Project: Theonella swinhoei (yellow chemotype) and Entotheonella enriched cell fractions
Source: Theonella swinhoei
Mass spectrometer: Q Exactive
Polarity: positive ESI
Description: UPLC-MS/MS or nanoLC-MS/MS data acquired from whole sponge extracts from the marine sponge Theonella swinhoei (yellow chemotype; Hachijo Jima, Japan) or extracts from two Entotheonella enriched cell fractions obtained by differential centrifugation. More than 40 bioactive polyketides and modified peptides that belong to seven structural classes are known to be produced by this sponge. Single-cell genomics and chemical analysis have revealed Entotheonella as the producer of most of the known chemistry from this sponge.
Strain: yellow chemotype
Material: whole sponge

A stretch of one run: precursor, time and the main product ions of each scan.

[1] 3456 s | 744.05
strong (>30%): 184.073 299.062
medium (5-30%): 300.062 359.028 301.059 175.133 239.095 225.043 167.055 223.064 360.029 344.975 361.026
weak (<5%): 285.009 157.122 233.175 345.976 603.536

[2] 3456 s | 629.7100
strong (>30%): 175.133 227.200 233.175
medium (5-30%): 515.364 291.215 228.204 413.266 176.136 355.070 367.268 279.101 516.368 309.227 313.273 234.178 251.185 173.117 327.289

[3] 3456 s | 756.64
strong (>30%): 299.061 359.028 576.571 184.073
medium (5-30%): 577.575 239.095 344.976 225.043 415.036 167.055 285.009 270.279 355.070 324.326 306.315 281.050 175.133 578.578

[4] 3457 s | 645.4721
strong (>30%): 259.242 389.268 361.273 135.117 177.164 175.133
medium (5-30%): 269.226 189.164 157.122 233.175 149.133 149.024 287.236 163.148 535.245 403.282 227.201
weak (<5%): 515.366

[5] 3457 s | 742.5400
strong (>30%): 299.061 184.073 359.028 300.062
medium (5-30%): 239.095 344.975 167.055 225.043 301.059 175.133 360.028 285.009 223.064 361.026 345.976 281.051 157.122 346.974

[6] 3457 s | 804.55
strong (>30%): 184.073 413.266
medium (5-30%): 414.269 301.141
weak (<5%): 415.271 189.016 302.144 175.133 687.490 171.005 223.063 299.062 233.174

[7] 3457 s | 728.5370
strong (>30%): 175.133 488.394 233.175 726.625 236.149 157.122
medium (5-30%): 474.378 489.398 470.383 168.078 167.034 456.368 184.073 176.136 475.381 225.042 159.138 223.063

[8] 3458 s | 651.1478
strong (>30%): 175.133 649.517 453.219 579.360 327.077 391.283 259.242 233.174 157.122 363.288 135.117
medium (5-30%): 580.366 260.245 635.420 454.224 177.164 392.288 509.283

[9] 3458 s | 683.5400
strong (>30%): 259.242 177.164 361.273 189.164 363.289
medium (5-30%): 260.245 362.277 460.400 178.167 261.257 175.133 496.270 647.504 364.292 649.516 149.132 163.148 190.167

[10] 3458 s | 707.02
strong (>30%): 184.073 175.133 227.200
medium (5-30%): 233.174 157.122 149.023 565.519 168.078 357.263 159.138
weak (<5%): 296.184 523.471 185.076 251.184 566.524 227.179 563.541 255.230

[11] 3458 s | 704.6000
strong (>30%): 184.073 175.133
medium (5-30%): 157.122 357.263 312.326 233.174 168.078 149.023 565.519 227.200 537.525 311.292 153.055 171.065 159.138 313.329 151.148 431.303

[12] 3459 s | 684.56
strong (>30%): 259.242 177.164 361.273 363.289 189.164
medium (5-30%): 260.245 460.400 362.277 175.133 178.167 149.023 261.257 364.292 149.133 157.122 649.516 163.148 647.503

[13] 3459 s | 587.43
strong (>30%): 313.273 551.503 552.506
medium (5-30%): 314.277 175.133 123.117 553.511 137.132 157.122
weak (<5%): 151.148 233.175 165.164 315.280 257.247 299.257 413.264 227.201 125.133

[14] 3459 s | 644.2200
strong (>30%): 175.133 233.174 157.122
medium (5-30%): 149.023 515.364 176.136 291.216 159.138 569.409 367.268 309.226 621.418 447.290 173.117 563.377 505.332 177.164
weak (<5%): 255.232

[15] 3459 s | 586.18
strong (>30%): 313.273 551.503 552.506
medium (5-30%): 314.277 175.133 227.200 123.117 299.258 137.132 157.122
weak (<5%): 165.164 151.148 553.510 149.023 233.175 257.247 125.133 549.487

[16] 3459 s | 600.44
strong (>30%): 175.133 233.175
medium (5-30%): 490.290 313.273 291.217 311.294 563.376 314.275 356.316 325.274 309.228 447.291 255.231 367.268 176.137 234.178 563.499 505.332

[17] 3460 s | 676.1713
strong (>30%): 175.133 157.122 233.175
medium (5-30%): 149.023 159.138 176.136 291.218 284.294 309.226 621.417 563.375 234.178 227.200 605.377 505.336 173.117 158.126
weak (<5%): 447.290

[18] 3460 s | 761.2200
strong (>30%): 184.073 299.061 300.062 359.028
medium (5-30%): 301.059 360.028 361.026 239.095 225.043 344.975 167.055 285.008 345.976 346.974 240.096 281.050 355.070 415.036

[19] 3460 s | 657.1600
strong (>30%): 175.133 233.174 157.122
medium (5-30%): 227.200 149.023 291.217 176.136 159.138 367.270 505.332 251.184 234.178 309.227 563.373 215.164 173.117 447.291
weak (<5%): 621.417

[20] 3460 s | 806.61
strong (>30%): 184.073
medium (5-30%): 414.269 413.266 185.077 301.141
weak (<5%): 415.272 175.133 302.144 233.175 227.200 189.016 687.498

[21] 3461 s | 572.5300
strong (>30%): 537.488 313.273 299.258 538.490 314.276 175.133
medium (5-30%): 123.117 300.261 157.122 137.133 233.175 151.148 552.507 149.023 539.494 227.201 413.266
weak (<5%): 165.164

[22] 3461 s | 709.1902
strong (>30%): 472.399 175.133 227.200
medium (5-30%): 233.175 473.403 184.073 157.122 707.614 149.023 228.204 176.136 278.175 159.138 291.216 460.402
weak (<5%): 177.164 234.178 251.185

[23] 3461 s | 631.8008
strong (>30%): 279.101 175.133 335.164
medium (5-30%): 157.122 280.105 233.175 149.023 336.167 283.206 391.226 413.266 176.136
weak (<5%): 227.144 447.292 291.217 227.199 159.138 505.333

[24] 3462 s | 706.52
strong (>30%): 184.073 175.133 227.201
medium (5-30%): 357.264 157.122 233.174 149.024 168.078 565.518 176.136 278.175 537.524
weak (<5%): 358.268 153.055 185.077 159.138 431.299 255.231

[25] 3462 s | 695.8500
strong (>30%): 175.133 149.023 233.175 157.122 460.400 472.401
medium (5-30%): 379.332 380.315 361.320 157.086 446.386 291.216 621.424 227.201 447.293 176.136 563.376 167.034

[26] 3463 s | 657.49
strong (>30%): 175.133 157.122 233.174
medium (5-30%): 227.200 447.292 563.382 176.136 149.023 621.418 159.138 505.332 389.249 367.268 251.185 228.204 291.216 357.241
weak (<5%): 309.227

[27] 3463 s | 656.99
strong (>30%): 175.133 233.175 157.122
medium (5-30%): 227.201 149.024 291.216 176.136 159.138 621.418 505.336 367.268 389.249 447.291 563.377 309.227 234.178 251.186 173.118

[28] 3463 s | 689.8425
strong (>30%): 175.133 233.175 687.497 157.122 149.023
medium (5-30%): 227.200 462.374 357.264 176.136 184.073 159.138 291.215 413.265 463.378 251.184 363.289 177.164 234.178

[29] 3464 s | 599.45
strong (>30%): 175.133 157.122 233.174 149.024 313.274
medium (5-30%): 314.277 325.273 356.316 268.300 176.136 159.138 255.232 563.503 291.215 447.291 251.185 367.268 173.117

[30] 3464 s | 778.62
strong (>30%): 184.073 167.034 175.133 227.201
medium (5-30%): 778.617 233.175 241.180 259.190 255.232 185.077 177.164 355.070 285.010 299.062 168.037 359.028
weak (<5%): 291.216 621.419

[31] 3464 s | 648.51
strong (>30%): 259.242 135.117 389.269 361.274 648.507 177.164 391.284
medium (5-30%): 260.246 175.133 269.226 390.272 363.289 189.164 362.278 157.122 149.132 233.174 163.148

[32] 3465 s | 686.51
strong (>30%): 363.288 259.242 177.164 149.023 189.164 361.274 175.133 364.292 261.257 460.400 260.245
medium (5-30%): 178.167 684.612 362.276 357.263 233.174 649.522 151.148

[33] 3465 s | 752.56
strong (>30%): 175.133 227.200 184.073 233.174 157.122
medium (5-30%): 413.266 185.077 177.164 228.204 176.136 159.138 301.141 291.216 367.268 251.185 309.227 173.117 393.297

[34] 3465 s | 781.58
strong (>30%): 393.297 184.073 413.266 175.133
medium (5-30%): 233.175 227.201 301.141 167.034 255.232
weak (<5%): 185.077 737.503 679.458 291.216 281.172 621.420 176.136 177.164 505.335

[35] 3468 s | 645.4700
strong (>30%): 259.242 389.269 361.273 135.117 177.164
medium (5-30%): 175.133 269.226 189.164 157.122 149.133 233.174 163.148
weak (<5%): 149.024 145.049 287.237 227.200 159.138 403.282

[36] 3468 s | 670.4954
strong (>30%): 175.133 364.292 363.289 227.201 149.023 259.242 233.174 260.245 157.122 177.164
medium (5-30%): 365.298 255.231 261.256 178.167 283.263 650.520 191.180 309.277

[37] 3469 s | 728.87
strong (>30%): 175.133 233.175 488.394 157.122 726.625
medium (5-30%): 236.149 474.374 168.079 489.397 167.034 299.062 184.073 470.384 225.042 176.136 456.369 291.216 223.063

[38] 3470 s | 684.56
strong (>30%): 259.242 177.164 361.273 363.289 189.164
medium (5-30%): 260.245 362.277 261.258 178.167 175.133 364.292 149.023 460.401 649.518 163.148 647.504 149.132 233.175

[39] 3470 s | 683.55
strong (>30%): 259.242 177.164 361.273 363.289 189.164
medium (5-30%): 260.245 362.277 261.257 178.167 175.133 460.401 364.292 647.504 649.517 163.148 496.271 149.133 269.226

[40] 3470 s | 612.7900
strong (>30%): 175.133 227.200 233.175 157.122 333.148 277.086 285.009
medium (5-30%): 355.070 149.023 325.273 299.062 356.070 286.010 327.288 239.095 313.274 133.086 575.503

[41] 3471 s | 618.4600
strong (>30%): 175.133 157.122 233.175
medium (5-30%): 227.200 149.023 159.138 176.136 251.185 309.227 367.268 291.216 133.086 173.117 505.333
weak (<5%): 311.295 234.178 279.102 389.251

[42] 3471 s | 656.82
strong (>30%): 175.133 233.175 157.122
medium (5-30%): 227.200 149.023 176.136 159.138 291.215 367.269 251.185 447.292 621.418 234.178 309.227 173.118 563.375 425.310 505.333

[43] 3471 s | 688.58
strong (>30%): 175.133 149.023 233.174 357.263 157.122
medium (5-30%): 255.232 309.278 462.375 171.065 364.291 177.164 363.287 358.267 153.055 159.138 176.136 259.243 359.028

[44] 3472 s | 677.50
strong (>30%): 175.133 233.174 157.122
medium (5-30%): 149.024 621.422 159.138 447.293 176.136 563.376
weak (<5%): 291.213 247.206 505.334 177.164 259.242 227.200 251.185 309.227 605.368

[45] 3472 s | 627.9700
strong (>30%): 175.133 227.200 233.175
medium (5-30%): 333.149 225.043 223.064 299.061 355.069 389.208 228.204 277.086 176.136 291.216 309.227 285.009 251.185 447.292 367.268

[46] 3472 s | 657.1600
strong (>30%): 175.133 233.175 157.122
medium (5-30%): 227.200 176.137 291.217 149.023 159.138 563.376 447.290 251.186 621.418 367.268 234.178 309.226 505.333 173.117
weak (<5%): 158.126

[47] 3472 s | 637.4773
strong (>30%): 175.133 327.078 453.219 233.175 157.122 149.023
medium (5-30%): 311.294 454.221 283.263 328.081 579.359 225.043 505.336 176.136 580.363 563.378 447.290 291.216

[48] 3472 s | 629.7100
strong (>30%): 175.133 149.023 227.200 333.148 157.122 277.086 233.175 225.043
medium (5-30%): 389.210 299.061 334.151 228.205 223.064 285.009 177.054 159.138 167.034 413.267

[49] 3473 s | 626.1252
strong (>30%): 175.133 149.023 227.200 233.175 157.123
medium (5-30%): 291.216 167.034 225.042 176.137 299.061 159.138 251.185
weak (<5%): 355.068 283.262 309.225 621.419 150.027 173.117

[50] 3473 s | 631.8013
strong (>30%): 175.133 283.205 279.101 149.023 333.148 233.175 157.122
medium (5-30%): 335.164 277.086 227.144 389.210 282.198 225.043 284.209 334.152 338.260 339.267 280.105

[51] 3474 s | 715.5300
strong (>30%): 475.419 474.415 713.648 175.133
medium (5-30%): 476.422 233.175 149.023 227.200 157.122 712.645 176.136 291.217 461.404 159.138
weak (<5%): 460.399 367.268 168.079 477.425

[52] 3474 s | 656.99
strong (>30%): 175.133 233.175 157.122
medium (5-30%): 227.200 149.023 159.138 176.136 563.374 291.216 309.228 367.268 621.415 251.184 234.177 505.333
weak (<5%): 425.310 447.294 173.117

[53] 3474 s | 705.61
strong (>30%): 184.073 175.133 357.263
medium (5-30%): 157.122 537.525 233.175 358.267 149.023 431.299 171.065 153.054 538.525 151.148 186.053 207.210 462.373 225.221 177.164

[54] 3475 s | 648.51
strong (>30%): 259.242 135.117 389.268 361.274 177.164 648.507
medium (5-30%): 391.284 260.245 269.226 363.288 390.271 175.133 189.164 149.133 362.277 136.120 163.148 157.122

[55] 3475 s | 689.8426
strong (>30%): 175.133 233.175 157.122 687.496 149.023 227.200
medium (5-30%): 357.263 462.372 521.527 358.268 255.232 291.214 153.055 159.138 171.065 184.073 176.137 363.288

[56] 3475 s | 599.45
strong (>30%): 175.133 157.122 233.174 149.023
medium (5-30%): 313.273 356.316 325.273 176.136 278.284 296.295 268.300 563.501 563.377 291.216 159.138 314.274 255.232 447.289

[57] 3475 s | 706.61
strong (>30%): 184.073 706.611 175.133 227.201
medium (5-30%): 357.263 233.175 157.122 537.527 149.023 171.065 153.055 431.299 186.053 358.266 151.148
weak (<5%): 538.528 185.077 177.164

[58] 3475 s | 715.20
strong (>30%): 474.415 475.418 713.648 712.645
medium (5-30%): 175.133 476.421 233.175 149.023 227.200 157.122
weak (<5%): 460.400 291.217 176.136 461.403 159.138 477.424 367.268 309.227

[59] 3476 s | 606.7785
strong (>30%): 175.133 157.122 233.175
medium (5-30%): 133.086 176.136 159.138 225.042 294.279 149.023 278.284 309.227 251.185 325.272 304.299 227.199 291.215 290.284 239.095

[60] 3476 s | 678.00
strong (>30%): 495.266 551.328 175.133
medium (5-30%): 233.175 157.122 439.202 607.392 149.024 176.136 227.201 605.375
weak (<5%): 505.335 159.138 177.164 439.148 291.217 278.283 621.417
